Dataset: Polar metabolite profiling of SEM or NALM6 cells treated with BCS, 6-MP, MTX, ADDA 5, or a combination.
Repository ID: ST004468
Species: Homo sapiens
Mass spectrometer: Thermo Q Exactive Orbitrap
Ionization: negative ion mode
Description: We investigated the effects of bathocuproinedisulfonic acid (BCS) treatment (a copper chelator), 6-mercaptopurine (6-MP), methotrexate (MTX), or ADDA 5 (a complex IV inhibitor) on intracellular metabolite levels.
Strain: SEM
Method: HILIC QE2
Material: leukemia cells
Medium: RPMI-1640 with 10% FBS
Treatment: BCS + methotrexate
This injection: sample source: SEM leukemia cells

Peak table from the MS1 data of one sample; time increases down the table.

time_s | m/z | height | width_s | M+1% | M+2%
377 | 98.025 | 5.6e5 | 12 | - | -
377 | 105.020 | 5.1e5 | 9 | - | -
377 | 110.026 | 5.0e5 | 12 | - | -
377 | 75.009 | 4.9e5 | 12 | - | -
377 | 183.000 | 4.7e5 | 12 | - | -
377 | 177.041 | 4.6e5 | 10 | - | -
377 | 127.005 | 4.3e5 | 12 | - | -
377 | 364.052 | 4.2e5 | 4 | 17 | -
377 | 87.885 | 4.0e5 | 7 | - | -
377 | 210.984 | 3.7e5 | 9 | - | -
377 | 148.045 | 3.7e5 | 6 | - | -
377 | 401.058 | 3.5e5 | 4 | - | -
377 | 172.027 | 3.4e5 | 6 | - | -
377 | 117.021 | 3.3e5 | 10 | - | -
377 | 73.029 | 3.0e5 | 6 | - | -
377 | 229.977 | 2.8e5 | 13 | - | -
377 | 166.016 | 2.5e5 | 10 | - | -
377 | 337.042 | 2.5e5 | 4 | - | -
377 | 130.016 | 2.4e5 | 7 | - | -
377 | 126.021 | 2.3e5 | 9 | - | -
377 | 144.032 | 2.2e5 | 10 | - | -
377 | 103.004 | 2.1e5 | 7 | - | -
377 | 94.030 | 2.1e5 | 10 | - | -
377 | 151.995 | 2.1e5 | 12 | - | -
377 | 137.026 | 2.0e5 | 7 | - | -
379 | 272.002 | 2.6e6 | 6 | 13 | -
379 | 121.031 | 3.1e5 | 15 | - | -
379 | 319.003 | 2.1e5 | 4 | - | -
380 | 110.992 | 2.6e6 | 9 | - | -
382 | 409.043 | 2.4e6 | 3 | 15 | 3
382 | 586.993 | 2.2e6 | 3 | - | -
382 | 555.021 | 1.7e6 | 4 | 24 | -
382 | 390.037 | 1.7e6 | 4 | - | -
382 | 246.024 | 1.6e6 | 3 | - | -
382 | 367.007 | 1.6e6 | 9 | - | -
382 | 351.012 | 1.4e6 | 9 | - | -
382 | 793.941 | 1.1e6 | 9 | 43 | -
382 | 379.978 | 1.1e6 | 3 | - | -
382 | 436.045 | 9.3e5 | 13 | - | -
382 | 537.009 | 8.6e5 | 10 | 34 | -
382 | 395.174 | 8.5e5 | 9 | - | -
382 | 394.761 | 8.5e5 | 6 | - | -
382 | 426.937 | 8.3e5 | 12 | - | -
382 | 121.001 | 8.2e5 | 6 | - | -
382 | 154.964 | 7.7e5 | 6 | - | -
382 | 382.966 | 7.6e5 | 3 | - | -
382 | 175.026 | 7.0e5 | 10 | - | -
382 | 373.022 | 6.3e5 | 4 | - | -
382 | 126.987 | 6.1e5 | 6 | - | -
382 | 124.989 | 5.9e5 | 6 | - | -
382 | 398.956 | 5.9e5 | 3 | - | -
382 | 594.979 | 5.8e5 | 4 | - | -
382 | 408.047 | 5.8e5 | 3 | - | -
382 | 812.922 | 5.7e5 | 6 | - | -
382 | 364.062 | 5.1e5 | 3 | - | -
382 | 135.988 | 4.9e5 | 6 | - | -
382 | 255.233 | 4.8e5 | 16 | - | -
382 | 154.982 | 4.1e5 | 6 | - | -
382 | 243.990 | 3.5e5 | 3 | - | -
382 | 192.031 | 3.4e5 | 9 | - | -
382 | 289.037 | 3.3e5 | 4 | - | -
382 | 413.084 | 3.2e5 | 18 | - | -
382 | 395.940 | 2.9e5 | 6 | - | -
382 | 593.980 | 2.7e5 | 7 | - | -
382 | 337.013 | 2.5e5 | 18 | - | -
382 | 425.004 | 2.3e5 | 8 | - | -
382 | 390.050 | 2.3e5 | 7 | - | -
382 | 458.903 | 2.2e5 | 7 | - | -
383 | 245.972 | 1.0e6 | 16 | 7 | -
383 | 273.976 | 2.6e6 | 6 | - | -
383 | 275.979 | 2.2e6 | 6 | - | -
383 | 303.974 | 2.2e6 | 6 | - | -
383 | 230.990 | 1.4e6 | 4 | - | -
383 | 232.974 | 1.3e6 | 6 | 7 | 13
383 | 233.982 | 1.3e6 | 4 | 6 | 9
383 | 261.981 | 1.3e6 | 6 | - | -
383 | 213.992 | 1.2e6 | 4 | - | -
383 | 205.987 | 1.1e6 | 4 | - | -
383 | 245.982 | 9.0e5 | 4 | 10 | -
383 | 257.993 | 8.2e5 | 4 | - | -
383 | 216.979 | 5.8e5 | 4 | - | -
383 | 228.979 | 4.1e5 | 5 | - | -
383 | 258.000 | 3.0e5 | 11 | - | -
383 | 242.177 | 2.7e5 | 3 | - | -
383 | 119.026 | 2.5e5 | 6 | - | -
383 | 144.058 | 2.3e5 | 10 | - | -
385 | 380.986 | 1.5e6 | 4 | 11 | -
385 | 226.997 | 1.3e6 | 5 | - | -
385 | 383.047 | 8.3e5 | 5 | - | -
385 | 394.752 | 4.8e5 | 13 | - | -
385 | 395.167 | 3.4e5 | 3 | - | -
385 | 401.058 | 2.7e5 | 3 | - | -
385 | 262.046 | 2.0e5 | 8 | - | -
389 | 599.021 | 2.8e5 | 6 | - | -
389 | 410.960 | 2.4e5 | 16 | - | -
389 | 109.042 | 2.5e6 | 10 | - | -
389 | 122.992 | 2.1e6 | 4 | 6 | 15
389 | 175.026 | 8.0e5 | 13 | - | -
389 | 145.053 | 6.8e5 | 6 | - | -
389 | 148.053 | 6.7e5 | 7 | - | -
389 | 136.053 | 5.8e5 | 7 | - | -
389 | 122.037 | 5.5e5 | 7 | - | -
389 | 124.053 | 5.1e5 | 9 | - | -
389 | 134.037 | 5.1e5 | 7 | - | -
389 | 167.006 | 5.0e5 | 10 | - | -
389 | 193.009 | 4.6e5 | 10 | - | -
389 | 123.058 | 4.3e5 | 7 | - | -
389 | 170.996 | 4.1e5 | 4 | - | -
389 | 106.997 | 4.0e5 | 9 | - | -
389 | 280.057 | 3.8e5 | 4 | - | -
389 | 168.985 | 3.5e5 | 15 | - | -
389 | 110.037 | 3.3e5 | 7 | - | -
389 | 154.986 | 3.2e5 | 9 | - | -
389 | 182.996 | 2.9e5 | 16 | - | -
389 | 125.037 | 2.8e5 | 9 | - | -
389 | 107.992 | 2.8e5 | 7 | - | -
389 | 150.069 | 2.6e5 | 9 | - | -
389 | 171.989 | 2.6e5 | 4 | - | -
389 | 120.022 | 2.3e5 | 6 | - | -
389 | 229.959 | 2.1e5 | 7 | - | -
389 | 229.977 | 2.0e5 | 12 | - | -
391 | 276.987 | 2.8e6 | 2 | - | -
391 | 132.058 | 1.4e6 | 6 | - | -
391 | 130.042 | 1.2e6 | 6 | - | -
391 | 131.038 | 1.0e6 | 6 | - | -
391 | 213.992 | 9.6e5 | 6 | - | -
391 | 205.987 | 8.7e5 | 6 | - | -
391 | 120.058 | 8.3e5 | 6 | - | -
391 | 171.069 | 8.0e5 | 6 | - | -
391 | 200.018 | 7.7e5 | 6 | - | -
391 | 121.001 | 6.9e5 | 6 | - | -
391 | 199.011 | 6.5e5 | 6 | - | -
391 | 121.053 | 5.3e5 | 7 | - | -
391 | 118.043 | 5.2e5 | 6 | - | -
391 | 133.053 | 4.6e5 | 6 | - | -
391 | 157.053 | 4.5e5 | 6 | - | -
391 | 163.064 | 4.4e5 | 6 | - | -
391 | 164.990 | 4.2e5 | 13 | - | -
391 | 216.979 | 3.7e5 | 6 | - | -
391 | 123.016 | 3.4e5 | 6 | - | -
391 | 160.053 | 3.3e5 | 6 | - | -
391 | 147.069 | 3.3e5 | 6 | - | -
391 | 395.173 | 3.2e5 | 4 | - | -
391 | 135.988 | 3.2e5 | 6 | - | -
391 | 159.069 | 3.2e5 | 7 | - | -
391 | 162.068 | 3.0e5 | 6 | - | -
391 | 119.026 | 3.0e5 | 6 | - | -
391 | 277.995 | 2.9e5 | 6 | - | -
391 | 175.063 | 2.7e5 | 7 | - | -
391 | 121.042 | 2.7e5 | 13 | - | -
391 | 135.058 | 2.7e5 | 6 | - | -
391 | 203.995 | 2.7e5 | 6 | - | -
391 | 262.047 | 2.6e5 | 3 | - | -
391 | 321.985 | 2.6e5 | 3 | - | -
391 | 116.027 | 2.5e5 | 7 | - | -
391 | 133.042 | 2.4e5 | 6 | - | -
391 | 215.995 | 2.4e5 | 6 | - | -
391 | 277.975 | 2.3e5 | 4 | - | -
391 | 204.979 | 2.2e5 | 6 | - | -
391 | 189.079 | 2.2e5 | 6 | - | -
391 | 177.079 | 2.1e5 | 6 | - | -
392 | 111.010 | 2.8e6 | 7 | - | -
392 | 233.031 | 2.0e6 | 4 | - | -
392 | 117.021 | 2.4e5 | 6 | - | -
393 | 147.031 | 2.9e6 | 9 | - | -
393 | 173.010 | 2.7e6 | 9 | - | -
393 | 350.976 | 2.3e6 | 4 | 13 | -
393 | 272.002 | 2.1e6 | 7 | - | -
393 | 112.990 | 1.9e6 | 9 | - | -
393 | 83.025 | 1.3e6 | 4 | - | -
393 | 145.016 | 9.9e5 | 9 | - | -
393 | 91.030 | 6.5e5 | 4 | - | -
393 | 135.031 | 6.4e5 | 22 | - | -
393 | 177.042 | 4.6e5 | 7 | - | -
393 | 115.005 | 2.9e5 | 9 | - | -
398 | 276.987 | 3.0e6 | 6 | 13 | 9
398 | 260.993 | 2.2e6 | 7 | - | -
398 | 726.996 | 2.0e6 | 9 | 35 | 11
398 | 124.000 | 1.4e6 | 7 | 7 | -
398 | 409.043 | 1.4e6 | 6 | 11 | -
398 | 198.991 | 1.1e6 | 16 | - | -
398 | 367.007 | 1.1e6 | 9 | - | -
398 | 812.923 | 9.7e5 | 6 | 37 | -
398 | 198.015 | 8.4e5 | 7 | - | -
398 | 187.023 | 8.1e5 | 6 | 13 | -
398 | 379.978 | 6.2e5 | 7 | - | -
398 | 390.037 | 6.0e5 | 7 | - | -
398 | 126.987 | 5.9e5 | 9 | - | -
398 | 255.233 | 5.7e5 | 9 | 15 | -
398 | 212.076 | 5.6e5 | 10 | - | -
398 | 245.972 | 5.6e5 | 6 | - | -
398 | 365.994 | 5.5e5 | 9 | - | -
398 | 426.938 | 5.0e5 | 9 | 16 | 15
398 | 394.758 | 3.9e5 | 9 | - | -
398 | 261.010 | 3.8e5 | 10 | 12 | -
398 | 625.951 | 3.6e5 | 4 | - | -
398 | 316.040 | 3.4e5 | 9 | 20 | -
398 | 413.084 | 3.4e5 | 9 | 27 | -
398 | 151.982 | 3.4e5 | 7 | - | -
398 | 87.885 | 3.2e5 | 4 | - | -
